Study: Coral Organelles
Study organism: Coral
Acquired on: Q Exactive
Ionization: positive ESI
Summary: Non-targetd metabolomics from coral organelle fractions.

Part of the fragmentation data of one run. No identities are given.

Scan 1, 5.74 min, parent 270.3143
270.3122 / 100,
158.1880 / 33,
156.1726 / 5,
159.1961 / 5,
157.1809 / 2

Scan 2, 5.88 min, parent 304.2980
212.2372 / 100,
304.3015 / 60,
213.2413 / 17

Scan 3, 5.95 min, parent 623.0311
540.0050 / 100,
623.0323 / 92,
477.9894 / 41,
558.0161 / 37,
393.9695 / 26,
475.9952 / 22,
455.9869 / 21,
413.9754 / 16,
415.9692 / 16,
541.0081 / 14,
331.9529 / 11,
351.9582 / 11,
457.9832 / 9,
289.9422 / 8,
329.9573 / 6,
478.9804 / 5,
311.9478 / 5,
290.9257 / 5,
559.0190 / 5,
353.9551 / 5,
333.9494 / 5,
269.9359 / 4

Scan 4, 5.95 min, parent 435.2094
321.1417 / 100,
115.0751 / 48,
146.9816 / 42,
221.0546 / 42,
322.1424 / 18,
203.0422 / 14,
222.0571 / 5,
164.9927 / 5

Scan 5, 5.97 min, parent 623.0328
540.0041 / 100,
623.0313 / 84,
477.9887 / 43,
558.0155 / 35,
455.9866 / 24,
475.9952 / 23,
393.9698 / 22,
413.9761 / 19,
541.0087 / 16,
331.9534 / 15,
415.9722 / 13,
289.9415 / 9,
351.9594 / 8,
457.9855 / 7,
333.9481 / 5,
395.9680 / 5,
559.0218 / 5,
290.9258 / 5,
478.9806 / 5,
353.9541 / 4,
391.9744 / 4,
291.9356 / 4

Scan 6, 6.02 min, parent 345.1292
303.0821 / 100,
149.0234 / 90,
345.1278 / 34,
304.0862 / 17,
245.0789 / 8,
247.0158 / 6

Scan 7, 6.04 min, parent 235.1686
235.1672 / 100,
179.1064 / 96,
180.1125 / 14,
123.0406 / 13,
179.0704 / 8,
131.0877 / 7,
163.0768 / 6,
219.1108 / 6,
105.0526 / 6,
135.0834 / 5,
219.1377 / 5,
125.0497 / 5,
220.8803 / 4,
193.1124 / 4,
150.1031 / 4,
190.1546 / 4,
220.1353 / 4,
203.9384 / 4

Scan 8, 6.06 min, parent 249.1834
193.1224 / 100,
249.1823 / 30,
194.1237 / 25,
137.0574 / 12,
195.1196 / 11,
191.1379 / 8,
166.1292 / 8,
138.0616 / 7,
106.9638 / 7,
170.9665 / 6,
148.0841 / 6,
222.0798 / 6,
126.0949 / 6,
193.0854 / 6

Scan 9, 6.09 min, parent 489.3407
489.3338 / 100,
104.1064 / 29,
420.1733 / 8,
371.1582 / 4,
420.5015 / 4,
417.2595 / 4,
109.0487 / 4,
391.1336 / 4,
430.9963 / 4,
132.1140 / 4,
419.1736 / 4,
178.1040 / 4,
198.0325 / 4,
437.1828 / 3,
220.9601 / 3,
214.9127 / 3,
182.9470 / 3

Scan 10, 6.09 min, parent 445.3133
445.3144 / 100,
419.1757 / 12,
203.1256 / 5,
298.8851 / 5,
170.9912 / 4,
185.0024 / 4,
225.0409 / 4,
329.1565 / 4,
119.0887 / 4,
437.1353 / 4,
327.2545 / 4,
335.1856 / 4,
183.1123 / 4,
211.1640 / 4,
324.9849 / 4,
163.0769 / 4,
169.1206 / 4,
221.1241 / 4,
240.9431 / 4,
309.0980 / 4

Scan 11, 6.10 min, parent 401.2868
401.2844 / 100,
115.9599 / 14,
133.9726 / 12,
173.9675 / 6,
331.9584 / 6,
334.0836 / 5,
274.9726 / 5,
287.9691 / 5,
267.0648 / 5,
132.0995 / 5,
114.9462 / 5,
237.1566 / 5,
292.9213 / 5,
357.2481 / 4,
172.0419 / 4,
205.9593 / 4

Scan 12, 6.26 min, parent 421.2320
421.2296 / 100,
321.1408 / 88,
146.9812 / 50,
221.0536 / 47,
203.0430 / 15,
322.1428 / 11

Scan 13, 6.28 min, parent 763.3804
421.2300 / 100,
422.2339 / 19,
321.1414 / 15,
365.1338 / 12

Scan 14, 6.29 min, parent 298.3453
298.3452 / 100,
186.2205 / 17,
158.1896 / 15,
187.2242 / 3,
184.2058 / 2,
159.1939 / 1

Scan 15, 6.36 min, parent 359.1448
359.1481 / 100,
303.0848 / 17,
149.0215 / 12,
304.0906 / 3,
297.0605 / 1,
150.0213 / 1,
315.0744 / 1,
298.0641 / 1,
271.0857 / 1

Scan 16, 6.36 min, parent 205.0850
149.0253 / 100,
150.0276 / 16,
121.0308 / 11,
203.0619 / 8

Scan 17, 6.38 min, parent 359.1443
359.1455 / 100,
149.0215 / 25,
303.0820 / 20,
304.0688 / 4,
297.0638 / 3,
245.0793 / 3,
241.0015 / 2,
150.0284 / 2,
275.1546 / 1,
251.2395 / 1

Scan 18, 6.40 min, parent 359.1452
359.1457 / 100,
275.1561 / 38,
301.1419 / 28,
303.0833 / 22,
163.0734 / 8,
257.1435 / 8,
149.0260 / 7,
106.0889 / 7,
293.1645 / 6,
304.0905 / 5,
245.0766 / 5,
302.1519 / 4,
298.1706 / 4,
184.0787 / 4,
239.1474 / 4,
171.0101 / 3,
105.0380 / 3,
123.0693 / 3,
278.1015 / 3,
276.1626 / 3,
106.0365 / 3,
271.0521 / 3

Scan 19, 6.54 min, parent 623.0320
540.0060 / 100,
623.0330 / 82,
477.9889 / 40,
558.0168 / 33,
393.9682 / 27,
475.9914 / 27,
455.9853 / 22,
413.9741 / 20,
415.9714 / 15,
331.9517 / 13,
541.0112 / 11,
457.9821 / 9,
289.9451 / 9,
351.9600 / 8,
373.9637 / 7,
287.9463 / 6,
329.9564 / 6,
353.9555 / 6,
352.9418 / 4,
333.9479 / 4,
291.9363 / 4,
395.9674 / 4

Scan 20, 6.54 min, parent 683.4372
683.4325 / 100,
245.0124 / 4,
294.9859 / 4,
537.3109 / 4,
311.0422 / 4,
463.2667 / 4,
204.9842 / 4,
339.1109 / 4,
419.2253 / 4,
121.0649 / 3,
139.0719 / 3,
205.0793 / 3,
385.1702 / 3,
580.1441 / 3,
151.9760 / 3,
534.1304 / 3

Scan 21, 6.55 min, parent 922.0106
922.0075 / 100,
301.1406 / 49,
301.1033 / 10,
302.1396 / 8,
149.0900 / 7,
385.1772 / 6,
657.9480 / 5,
175.0300 / 5,
577.2917 / 5,
303.0694 / 5,
738.0942 / 5

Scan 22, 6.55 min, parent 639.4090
639.4064 / 100,
359.1454 / 12,
184.0738 / 5,
199.0975 / 4,
287.1286 / 3,
371.1633 / 2,
308.8875 / 2,
104.1108 / 2,
509.1748 / 2,
409.9133 / 2,
387.2248 / 2,
180.0613 / 2,
243.0392 / 2,
293.2450 / 2,
543.1550 / 2,
218.0560 / 2,
478.8979 / 2,
257.0536 / 2

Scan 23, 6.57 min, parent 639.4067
639.4084 / 100,
359.1400 / 9,
360.1453 / 8,
602.0242 / 7,
105.0740 / 7,
366.8857 / 7,
184.0666 / 6,
283.2381 / 5,
356.8445 / 5,
199.0736 / 5,
487.2722 / 5,
171.0599 / 5,
190.1287 / 5,
211.9486 / 5,
267.0397 / 5,
363.2897 / 5,
467.2833 / 5,
621.3613 / 5,
173.0352 / 4,
203.1418 / 4,
579.2952 / 4

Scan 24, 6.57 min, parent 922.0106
922.0097 / 100,
301.1399 / 29,
302.1461 / 11,
624.2766 / 5,
401.1787 / 5,
448.8203 / 5,
603.7134 / 5,
167.1137 / 5,
354.0873 / 4,
229.1369 / 4,
241.0659 / 4,
243.9111 / 4,
142.9919 / 4,
342.1544 / 4,
245.0894 / 4,
305.2497 / 4,
451.2089 / 4,
235.1315 / 4,
724.8693 / 4,
401.2312 / 4,
528.1456 / 4

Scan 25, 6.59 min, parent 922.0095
922.0101 / 100,
301.1426 / 27,
302.1474 / 7,
773.3162 / 4,
504.9857 / 4,
710.1234 / 4,
120.9691 / 4,
431.1454 / 4,
371.1240 / 4,
721.3491 / 4,
319.0905 / 4

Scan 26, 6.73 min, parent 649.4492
649.4468 / 100,
363.0393 / 12,
184.0716 / 10,
138.9821 / 7,
371.1384 / 6,
355.3536 / 6,
407.1954 / 6,
417.9634 / 6,
277.1230 / 5,
132.1039 / 5,
225.1567 / 5,
387.2534 / 5,
591.6889 / 5

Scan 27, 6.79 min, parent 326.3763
326.3755 / 100,
186.2206 / 27,
187.2239 / 4,
184.2055 / 3

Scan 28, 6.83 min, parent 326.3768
326.3764 / 100,
186.2212 / 27,
187.2255 / 3,
184.2059 / 3

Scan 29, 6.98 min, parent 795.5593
184.0732 / 100,
185.0735 / 7,
123.0790 / 5,
735.4235 / 5,
324.3256 / 4,
717.5576 / 4

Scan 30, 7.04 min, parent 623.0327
540.0047 / 100,
623.0325 / 94,
477.9882 / 43,
558.0182 / 37,
393.9705 / 25,
475.9927 / 21,
455.9856 / 20,
331.9529 / 17,
415.9723 / 16,
541.0069 / 15,
413.9773 / 14,
620.4424 / 9,
619.4411 / 8,
351.9586 / 8,
457.9786 / 7,
289.9439 / 7,
478.9821 / 6,
269.9392 / 5,
125.9912 / 5,
395.9721 / 5,
311.9473 / 5,
353.9555 / 5

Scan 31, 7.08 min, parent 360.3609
268.2983 / 100,
360.3600 / 68,
269.3014 / 21

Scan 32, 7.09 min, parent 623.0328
623.0304 / 100,
540.0041 / 94,
477.9856 / 42,
558.0134 / 30,
393.9690 / 27,
455.9843 / 21,
475.9918 / 20,
413.9734 / 16,
541.0066 / 14,
331.9513 / 13,
415.9708 / 12,
351.9586 / 9,
289.9423 / 6,
478.9883 / 5,
373.9598 / 5,
457.9767 / 5,
269.9359 / 5,
353.9505 / 5,
329.9559 / 5,
287.9454 / 5,
395.9680 / 4,
291.9371 / 4

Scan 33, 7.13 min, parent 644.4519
644.4507 / 100,
104.1081 / 92,
132.1010 / 28,
105.1102 / 11,
519.2598 / 6,
104.0880 / 5

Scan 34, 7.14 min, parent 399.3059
311.2946 / 100,
399.3035 / 64,
312.2962 / 18,
115.9624 / 13,
109.1030 / 9,
167.0131 / 7,
254.9227 / 6,
127.0350 / 6,
397.3076 / 5,
290.9295 / 5,
239.2369 / 5,
293.1424 / 5,
106.0611 / 5,
133.9632 / 5,
250.9390 / 5,
336.9814 / 5,
187.9761 / 5,
274.9377 / 5,
302.1204 / 5,
275.9239 / 4,
346.0297 / 4,
271.9966 / 4

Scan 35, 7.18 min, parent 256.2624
256.2608 / 100,
102.0907 / 21,
162.1282 / 15,
254.1888 / 14,
177.1519 / 11,
116.1052 / 6,
144.1380 / 4,
105.0722 / 3,
133.1044 / 3,
176.1455 / 3,
212.2387 / 3,
225.1502 / 3,
96.0902 / 3,
163.0722 / 3,
128.1356 / 3,
241.1602 / 2,
149.1164 / 2,
109.1031 / 2,
171.1259 / 2,
214.1055 / 2,
182.0936 / 2,
151.1511 / 2

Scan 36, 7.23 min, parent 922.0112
922.0136 / 100,
301.1395 / 16,
421.2174 / 5,
285.2850 / 4,
430.1447 / 4,
789.9699 / 4,
186.0736 / 4,
740.0499 / 4,
140.9060 / 4,
444.3221 / 4,
179.0308 / 4

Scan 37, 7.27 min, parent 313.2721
283.0298 / 100,
225.0432 / 74,
266.9991 / 71,
299.0628 / 48,
227.0240 / 26,
267.9983 / 26,
300.0582 / 25,
284.0340 / 22,
281.0494 / 13,
155.1070 / 13,
226.0503 / 11,
265.0183 / 10,
249.9893 / 9,
207.0312 / 9,
266.0146 / 9,
285.0256 / 9,
247.0152 / 8,
282.0447 / 7,
225.0066 / 7,
248.9830 / 7,
223.0232 / 6,
264.9941 / 6

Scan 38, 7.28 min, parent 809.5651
809.5565 / 100,
353.2660 / 27,
184.0744 / 18,
175.1506 / 5,
153.0495 / 5,
137.0611 / 5,
365.0150 / 5,
253.1344 / 5,
314.2714 / 5,
228.1500 / 4,
204.9200 / 4,
387.2348 / 4

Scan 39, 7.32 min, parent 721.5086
721.5107 / 100,
131.0837 / 4,
140.0733 / 4,
181.1199 / 4,
634.3009 / 4,
661.3398 / 4,
114.0565 / 4,
123.0372 / 4,
305.9348 / 4,
235.1174 / 3,
338.9056 / 3,
197.1275 / 3,
183.1092 / 3,
211.0971 / 3,
653.3387 / 3

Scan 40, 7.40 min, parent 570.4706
215.1251 / 100,
311.2933 / 84,
216.1343 / 20,
312.2920 / 15,
570.4691 / 11,
183.0562 / 5,
311.2413 / 5,
109.1048 / 5,
185.0615 / 5,
300.9515 / 4,
217.0999 / 4

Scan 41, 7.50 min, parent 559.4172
559.4099 / 100,
117.0319 / 5,
388.2957 / 4,
140.0649 / 4,
239.1072 / 4,
280.1216 / 4,
197.0757 / 3,
487.2400 / 3,
469.1363 / 3,
203.1357 / 3,
229.0758 / 3,
142.9423 / 3,
229.1433 / 3,
246.8992 / 3,
557.4388 / 3,
124.0861 / 3,
343.2048 / 3

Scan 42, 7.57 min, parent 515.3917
515.3921 / 100,
310.2910 / 8,
104.1090 / 8,
443.9404 / 6,
347.2377 / 6,
393.1923 / 5,
227.1166 / 5

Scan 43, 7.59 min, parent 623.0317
540.0062 / 100,
623.0322 / 84,
477.9896 / 39,
558.0178 / 32,
393.9692 / 24,
475.9946 / 22,
455.9854 / 19,
413.9767 / 17,
415.9709 / 15,
331.9533 / 11,
541.0084 / 10,
351.9581 / 10,
289.9431 / 8,
457.9816 / 7,
333.9500 / 6,
269.9357 / 5,
559.0181 / 5,
373.9635 / 5,
204.9739 / 5,
478.9832 / 5,
395.9648 / 5,
287.9438 / 4

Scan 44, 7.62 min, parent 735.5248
735.5248 / 100,
184.0714 / 7,
349.2919 / 4,
215.0885 / 3,
181.0794 / 3,
301.1801 / 3,
353.1218 / 3,
243.1237 / 3,
210.9950 / 3,
457.7042 / 3,
521.2958 / 3,
252.0440 / 3,
248.1222 / 2

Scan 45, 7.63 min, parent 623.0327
540.0062 / 100,
623.0328 / 84,
477.9861 / 33,
558.0137 / 32,
475.9921 / 23,
393.9695 / 23,
455.9861 / 18,
415.9700 / 14,
413.9738 / 13,
331.9522 / 12,
541.0099 / 11,
351.9607 / 10,
289.9436 / 7,
353.9543 / 7,
291.9391 / 7,
457.9828 / 6,
391.9702 / 5,
478.9885 / 5,
559.0195 / 5,
333.9489 / 4,
395.9633 / 4,
292.9220 / 4

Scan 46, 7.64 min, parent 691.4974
691.4965 / 100,
177.1172 / 2,
689.3935 / 2,
338.0760 / 2,
631.4670 / 1,
236.1030 / 1,
195.0942 / 1,
373.2569 / 1,
170.0299 / 1,
427.1725 / 1,
481.2643 / 1,
602.0120 / 1,
212.2489 / 1,
228.0067 / 1

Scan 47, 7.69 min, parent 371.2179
285.0067 / 100,
286.0048 / 20,
299.0612 / 18,
267.0009 / 14,
268.9742 / 13,
303.0210 / 13,
283.0369 / 13,
286.9962 / 12,
300.0556 / 12,
371.2123 / 10,
260.9962 / 9,
255.1198 / 8,
167.0615 / 7,
174.9888 / 7,
288.0108 / 6,
246.0547 / 6,
313.1968 / 5,
234.9943 / 5,
253.1147 / 5,
145.1042 / 5

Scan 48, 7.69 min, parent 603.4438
603.4416 / 100,
273.1141 / 3,
601.5645 / 3,
148.1196 / 2,
131.0836 / 2,
145.0596 / 2,
166.0932 / 2,
377.0930 / 2,
115.0799 / 2,
263.2529 / 2,
435.1817 / 2,
233.1423 / 2,
250.1716 / 2,
223.1452 / 2

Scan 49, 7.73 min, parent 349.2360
149.0231 / 100,
121.0289 / 13,
150.0277 / 11,
109.0989 / 5,
125.0063 / 4,
148.9744 / 4

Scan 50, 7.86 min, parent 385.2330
385.2341 / 100,
287.1241 / 18,
299.0630 / 17,
189.0158 / 9,
167.0563 / 9,
185.0039 / 8,
97.1015 / 8,
283.0331 / 7,
296.3287 / 7,
341.1808 / 6,
108.0548 / 6,
296.2849 / 6,
205.9957 / 6,
109.0954 / 5

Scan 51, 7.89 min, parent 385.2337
385.2338 / 100,
167.0553 / 33,
287.1261 / 30,
299.0643 / 19,
300.0603 / 15,
149.0428 / 10,
189.0192 / 10,
147.0638 / 7,
168.0549 / 7,
283.0304 / 5,
125.1008 / 4,
111.0843 / 4,
303.2741 / 4,
267.0009 / 4,
109.0978 / 3,
305.1836 / 3,
337.0919 / 3,
248.9967 / 3,
181.0805 / 3,
213.1231 / 3,
270.8120 / 3

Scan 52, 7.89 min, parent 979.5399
979.5412 / 100,
677.3151 / 14,
705.3508 / 11,
678.3168 / 5,
706.3470 / 4,
405.1328 / 4,
817.4854 / 2,
515.2560 / 2,
331.2326 / 2,
332.2314 / 2,
385.2320 / 2,
818.4805 / 2,
679.3092 / 1,
360.2647 / 1,
543.2867 / 1,
359.2495 / 1,
135.1185 / 1,
163.0608 / 1,
707.3259 / 1,
347.0979 / 1,
267.2100 / 1,
363.0824 / 1

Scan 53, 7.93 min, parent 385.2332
385.2336 / 100,
287.1250 / 43,
189.0159 / 8,
288.1246 / 6,
171.0051 / 4,
287.0803 / 4,
147.1116 / 2,
306.1559 / 2,
184.8904 / 2

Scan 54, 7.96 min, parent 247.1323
161.0966 / 100,
124.0863 / 41,
133.0646 / 28,
148.0865 / 18,
125.0912 / 11,
162.1016 / 8,
107.0486 / 6,
150.0255 / 6,
245.2070 / 6,
112.0767 / 5,
191.1039 / 5,
106.9693 / 4,
175.1103 / 4,
211.9840 / 4

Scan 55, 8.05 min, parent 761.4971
399.2477 / 100,
385.2332 / 81,
400.2495 / 28,
386.2368 / 18,
287.1265 / 9,
184.0725 / 6

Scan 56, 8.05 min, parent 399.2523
175.0154 / 100,
397.3196 / 31,
399.2503 / 23,
192.1496 / 7,
116.9735 / 7,
188.0713 / 6,
309.2725 / 6,
133.9654 / 6,
117.9622 / 6,
123.0662 / 6,
176.0267 / 6,
157.0063 / 6,
149.9324 / 5,
288.1364 / 5,
135.1210 / 5,
239.0674 / 5,
228.1867 / 5,
309.1428 / 5,
366.1636 / 5

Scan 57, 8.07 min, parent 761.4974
399.2484 / 100,
385.2333 / 88,
386.2365 / 27,
400.2533 / 21,
301.1395 / 5,
184.0744 / 5,
401.2519 / 4

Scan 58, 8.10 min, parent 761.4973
399.2479 / 100,
385.2322 / 97,
400.2528 / 21,
386.2375 / 21,
287.1228 / 6,
401.2513 / 6

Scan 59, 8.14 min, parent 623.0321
540.0051 / 100,
623.0257 / 86,
477.9879 / 43,
558.0177 / 29,
393.9715 / 27,
475.9874 / 24,
455.9814 / 20,
415.9742 / 18,
331.9523 / 17,
413.9761 / 15,
541.0085 / 11,
290.9300 / 10,
351.9575 / 9,
289.9484 / 8,
478.9819 / 7,
457.9797 / 6,
373.9603 / 6,
291.9384 / 6,
411.9810 / 6,
287.9515 / 5,
395.9695 / 5,
333.9476 / 5

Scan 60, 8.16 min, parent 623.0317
540.0048 / 100,
623.0303 / 88,
477.9899 / 37,
558.0157 / 35,
393.9690 / 26,
475.9923 / 24,
455.9871 / 23,
413.9753 / 17,
541.0081 / 16,
415.9708 / 15,
331.9528 / 12,
351.9591 / 10,
289.9435 / 7,
291.9393 / 7,
333.9456 / 6,
457.9796 / 6,
311.9428 / 5,
353.9546 / 5,
329.9545 / 5,
395.9632 / 5,
269.9334 / 5,
349.9600 / 4
